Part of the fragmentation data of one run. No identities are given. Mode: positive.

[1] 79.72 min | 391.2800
71.099 / 75; 113.060 / 277; 148.961 / 890; 166.978 / 169
261.000 / 195; 279.106 / 999; 373.275 / 66

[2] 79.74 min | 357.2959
95.084 / 96; 109.100 / 114; 115.037 / 999; 116.967 / 80
133.914 / 44; 144.975 / 47; 192.179 / 52; 224.976 / 89
268.992 / 130; 272.912 / 74; 273.972 / 72; 285.006 / 218
286.006 / 159; 286.890 / 71; 287.003 / 866; 288.003 / 74
289.095 / 54; 296.290 / 70; 296.917 / 98; 314.924 / 137
315.010 / 70; 315.206 / 54; 315.930 / 46; 320.920 / 49
332.932 / 104; 339.235 / 73; 349.799 / 62; 357.299 / 209

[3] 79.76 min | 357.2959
109.133 / 64; 113.117 / 218; 114.972 / 415; 133.058 / 201
185.082 / 73; 192.113 / 42; 205.264 / 49; 211.130 / 96
227.150 / 185; 245.193 / 999; 247.240 / 44; 254.953 / 48
261.152 / 41; 265.315 / 210; 268.012 / 53; 269.099 / 76
273.096 / 64; 280.129 / 58; 283.252 / 227; 294.205 / 97
297.080 / 368; 299.187 / 228; 301.262 / 64; 311.197 / 247
313.272 / 85; 315.129 / 254; 321.197 / 78; 329.166 / 130
333.895 / 97; 339.204 / 882; 340.289 / 103; 341.020 / 100
345.955 / 43; 347.061 / 51

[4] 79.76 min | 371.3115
101.059 / 247; 106.085 / 59; 111.043 / 512; 116.967 / 79
129.053 / 592; 133.084 / 218; 147.063 / 140; 149.043 / 69
177.109 / 75; 195.034 / 743; 266.996 / 171; 268.260 / 95
285.006 / 814; 285.903 / 131; 299.058 / 49; 303.913 / 44
310.992 / 57; 329.001 / 59; 353.244 / 78; 355.065 / 999

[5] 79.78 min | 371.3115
129.014 / 118; 147.020 / 136; 241.110 / 171; 259.159 / 542
353.229 / 95; 354.215 / 47; 355.080 / 999

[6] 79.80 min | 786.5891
184.026 / 999; 522.464 / 73; 645.559 / 60; 726.813 / 45
727.587 / 51; 750.512 / 53; 768.728 / 149

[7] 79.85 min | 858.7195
183.967 / 999; 185.031 / 56

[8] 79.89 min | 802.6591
184.021 / 999; 742.451 / 41; 743.468 / 43; 784.653 / 75
785.614 / 40

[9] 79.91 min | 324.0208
263.947 / 999; 265.010 / 493; 268.329 / 56; 305.300 / 121
306.259 / 189; 307.240 / 118

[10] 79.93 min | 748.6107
183.957 / 999; 185.010 / 83; 364.220 / 175; 563.573 / 55
607.655 / 75; 729.859 / 47; 730.638 / 142; 731.545 / 141

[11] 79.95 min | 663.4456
439.197 / 137; 495.259 / 999; 551.320 / 673; 607.382 / 171

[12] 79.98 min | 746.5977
184.015 / 999; 547.455 / 59; 605.592 / 299; 703.579 / 56
727.943 / 46; 728.708 / 45; 729.613 / 52

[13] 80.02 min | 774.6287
184.063 / 999; 731.424 / 109

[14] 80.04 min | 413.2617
223.165 / 13; 255.188 / 19; 269.247 / 19; 301.170 / 327
339.233 / 27; 352.912 / 50; 355.160 / 36; 371.086 / 43
377.197 / 23; 385.179 / 15; 395.328 / 111; 396.205 / 18
413.263 / 999

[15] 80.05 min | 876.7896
95.085 / 195; 97.100 / 99; 109.100 / 110; 121.100 / 74
123.115 / 58; 135.115 / 74; 146.980 / 224; 149.133 / 45
184.071 / 694; 185.075 / 59; 205.960 / 42; 239.232 / 54
247.240 / 49; 265.249 / 174; 549.487 / 52; 577.511 / 999
603.525 / 373; 671.624 / 73; 693.614 / 88; 817.597 / 146

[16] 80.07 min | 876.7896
577.503 / 999; 603.542 / 354; 817.669 / 506; 818.690 / 53
858.581 / 85; 859.792 / 168

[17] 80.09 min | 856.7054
183.988 / 999; 797.820 / 40; 838.863 / 71

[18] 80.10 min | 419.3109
97.100 / 54; 123.115 / 40; 135.079 / 247; 149.021 / 999
222.974 / 71; 260.835 / 43; 275.968 / 87; 276.850 / 45
318.961 / 86; 360.835 / 308; 361.168 / 126; 401.241 / 66

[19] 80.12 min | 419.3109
127.095 / 397; 149.059 / 118; 275.029 / 999; 293.129 / 374
359.158 / 96; 361.116 / 80; 401.248 / 340; 402.241 / 186

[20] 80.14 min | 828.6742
184.040 / 999; 572.167 / 45; 573.153 / 92; 599.724 / 43
687.900 / 43; 768.682 / 61; 769.780 / 115; 810.687 / 87
811.685 / 191

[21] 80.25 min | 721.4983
183.993 / 999; 185.058 / 113; 539.485 / 45; 581.154 / 45
595.421 / 67; 627.462 / 44; 633.723 / 51; 636.036 / 54
660.939 / 61; 661.542 / 104; 663.059 / 166; 679.006 / 45
685.566 / 62; 702.775 / 126; 703.656 / 318; 704.652 / 88

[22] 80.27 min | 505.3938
251.076 / 46; 253.259 / 40; 313.227 / 43; 403.269 / 70
417.293 / 53; 421.460 / 62; 429.321 / 41; 443.248 / 53
445.146 / 305; 445.977 / 101; 447.117 / 319; 447.779 / 52
448.398 / 75; 455.407 / 41; 459.553 / 48; 460.282 / 71
461.148 / 51; 462.222 / 41; 463.137 / 64; 464.202 / 46
469.435 / 85; 475.245 / 68; 477.931 / 71; 487.349 / 999
488.241 / 443; 489.180 / 82; 495.756 / 69; 496.940 / 197

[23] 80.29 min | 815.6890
184.011 / 999; 185.173 / 103; 186.190 / 45; 463.261 / 41
526.308 / 42; 531.460 / 49; 559.358 / 285; 573.763 / 78
603.621 / 54; 607.461 / 82; 612.237 / 50; 629.358 / 42
643.858 / 50; 680.658 / 43; 712.815 / 163; 718.321 / 46
755.474 / 272; 757.014 / 219; 758.774 / 69; 780.149 / 61
794.161 / 71; 797.733 / 765; 798.649 / 300; 799.327 / 133
802.120 / 49

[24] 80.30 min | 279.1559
93.068 / 124; 95.084 / 329; 107.084 / 198; 109.100 / 277
116.967 / 90; 121.099 / 248; 123.079 / 164; 123.090 / 97
123.115 / 193; 130.085 / 89; 133.099 / 96; 135.079 / 124
135.115 / 178; 137.095 / 123; 149.021 / 882; 149.131 / 116
161.130 / 146; 163.109 / 107; 178.011 / 92; 182.989 / 130
191.142 / 90; 201.044 / 999; 202.047 / 142; 205.970 / 322
206.973 / 277; 207.972 / 383; 208.980 / 95; 218.906 / 156
219.053 / 588; 222.974 / 265; 223.976 / 94; 224.975 / 125
235.998 / 157; 237.000 / 205; 261.158 / 193; 261.213 / 99

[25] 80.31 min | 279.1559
114.999 / 43; 140.083 / 40; 149.050 / 250; 153.088 / 226
154.996 / 89; 166.964 / 223; 175.954 / 44; 179.181 / 66
185.186 / 73; 187.183 / 81; 205.014 / 362; 208.193 / 41
219.054 / 220; 221.081 / 89; 233.094 / 134; 236.198 / 72
237.080 / 76; 238.112 / 67; 252.201 / 137; 258.135 / 139
261.179 / 999; 262.174 / 133; 270.090 / 134

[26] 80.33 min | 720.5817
184.006 / 999; 579.544 / 75; 660.415 / 42; 661.233 / 42
662.574 / 49; 702.521 / 221; 703.439 / 126

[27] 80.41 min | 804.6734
183.962 / 999; 591.435 / 137; 663.617 / 160; 706.832 / 45
745.650 / 91; 760.510 / 62; 761.622 / 57; 763.098 / 60
769.128 / 58; 787.045 / 122

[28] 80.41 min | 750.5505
124.998 / 46; 184.071 / 999; 185.074 / 213; 186.075 / 58
316.899 / 83; 398.989 / 45; 399.990 / 63; 400.992 / 113

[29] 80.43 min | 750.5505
184.085 / 999; 184.965 / 139; 361.364 / 152; 364.265 / 429
387.288 / 273; 389.274 / 69; 390.345 / 452; 392.327 / 122
439.328 / 59; 511.434 / 62; 534.471 / 71; 560.314 / 72
604.331 / 53; 609.620 / 97; 612.449 / 52; 646.319 / 64
650.443 / 64; 652.925 / 67; 654.171 / 60; 660.557 / 53
662.683 / 89; 665.219 / 74; 690.261 / 324; 691.197 / 104
691.972 / 567; 692.895 / 205; 705.399 / 153; 707.635 / 313
714.740 / 97; 720.420 / 82; 722.835 / 56; 731.698 / 63
732.604 / 724; 733.626 / 105; 734.319 / 107; 741.638 / 71

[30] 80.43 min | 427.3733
101.059 / 490; 111.043 / 999; 129.053 / 679; 147.063 / 53
185.115 / 97; 234.110 / 42; 269.207 / 68; 300.951 / 55
312.918 / 50

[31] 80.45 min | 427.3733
111.075 / 43; 128.998 / 125; 269.172 / 999; 287.209 / 254
315.264 / 113; 367.054 / 97; 409.312 / 151; 410.243 / 55

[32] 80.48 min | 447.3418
85.071 / 84; 141.157 / 559; 148.972 / 55; 289.068 / 999
307.126 / 245; 387.245 / 85; 389.042 / 67; 403.418 / 44
429.413 / 154; 437.940 / 45

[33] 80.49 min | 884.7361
184.001 / 999; 701.859 / 75; 824.628 / 117; 867.169 / 54

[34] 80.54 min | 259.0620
85.010 / 94; 120.963 / 51; 129.147 / 110; 131.061 / 63
135.118 / 108; 145.964 / 66; 147.096 / 125; 152.183 / 47
153.082 / 59; 156.971 / 165; 171.158 / 44; 175.157 / 195
182.117 / 45; 189.224 / 136; 199.184 / 164; 200.083 / 147
201.106 / 147; 203.041 / 271; 213.150 / 163; 215.101 / 111
217.064 / 255; 229.112 / 67; 230.243 / 170; 231.081 / 45
240.118 / 235; 241.043 / 999; 242.179 / 318; 245.095 / 67
250.718 / 77

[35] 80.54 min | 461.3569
95.084 / 131; 97.100 / 47; 109.100 / 61; 123.079 / 51
123.115 / 61; 137.999 / 159; 149.021 / 381; 161.998 / 71
179.024 / 92; 205.969 / 52; 206.978 / 59; 207.968 / 72
222.973 / 999; 223.974 / 311; 224.976 / 209; 403.219 / 42
459.181 / 51

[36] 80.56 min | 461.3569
111.147 / 58; 141.183 / 204; 153.058 / 83; 155.050 / 231
289.145 / 431; 301.180 / 59; 303.151 / 299; 307.157 / 80
318.349 / 82; 321.310 / 143; 327.110 / 72; 335.291 / 55
359.321 / 105; 376.000 / 114; 381.361 / 68; 383.090 / 68
385.359 / 71; 399.785 / 60; 401.182 / 450; 402.152 / 121
403.296 / 999; 405.330 / 125; 412.014 / 56; 414.995 / 66
417.349 / 166; 418.263 / 70; 419.193 / 82; 423.836 / 59
425.760 / 65; 430.712 / 66; 433.283 / 144; 442.730 / 219
443.443 / 833; 444.397 / 450; 452.392 / 269; 459.315 / 54

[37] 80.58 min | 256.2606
102.005 / 40; 112.138 / 43; 154.097 / 67; 156.048 / 63
158.173 / 52; 178.187 / 62; 179.086 / 87; 180.174 / 61
181.999 / 103; 186.138 / 65; 193.161 / 97; 195.108 / 107
196.052 / 522; 198.130 / 184; 210.118 / 217; 211.140 / 107
212.189 / 84; 213.087 / 111; 213.994 / 162; 228.080 / 50
229.128 / 55; 238.233 / 999; 239.119 / 961

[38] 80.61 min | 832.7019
184.016 / 999; 184.970 / 164; 355.142 / 102; 478.495 / 49
575.127 / 56; 577.266 / 84; 632.176 / 41; 745.673 / 42
746.534 / 54; 773.676 / 86; 814.769 / 131; 815.608 / 75

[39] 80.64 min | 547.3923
305.119 / 999; 323.173 / 168; 417.161 / 75; 435.228 / 552
487.190 / 136; 488.557 / 43; 529.514 / 225; 530.420 / 435
538.754 / 44

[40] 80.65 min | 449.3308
142.152 / 83; 162.032 / 40; 179.016 / 92; 263.306 / 44
267.210 / 48; 290.204 / 184; 291.198 / 102; 315.210 / 62
331.213 / 55; 347.276 / 76; 358.190 / 46; 370.256 / 41
372.772 / 51; 375.229 / 78; 377.386 / 91; 389.185 / 447
391.164 / 414; 403.200 / 63; 405.184 / 110; 405.969 / 57
407.268 / 117; 408.078 / 52; 417.098 / 53; 419.407 / 44
431.322 / 999; 432.235 / 203; 433.187 / 47

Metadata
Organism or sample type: Homo sapiens
Instrument: LTQ Orbitrap Velos
Extract: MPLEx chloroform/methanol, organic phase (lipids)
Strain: Calu-3
Treatment: mock infection
Time: 48 h
Material: cultured lung cells, lipid extract
Method: lipidomics LC-MS/MS, positive mode, C18 column, LTQ Orbitrap Velos
Study: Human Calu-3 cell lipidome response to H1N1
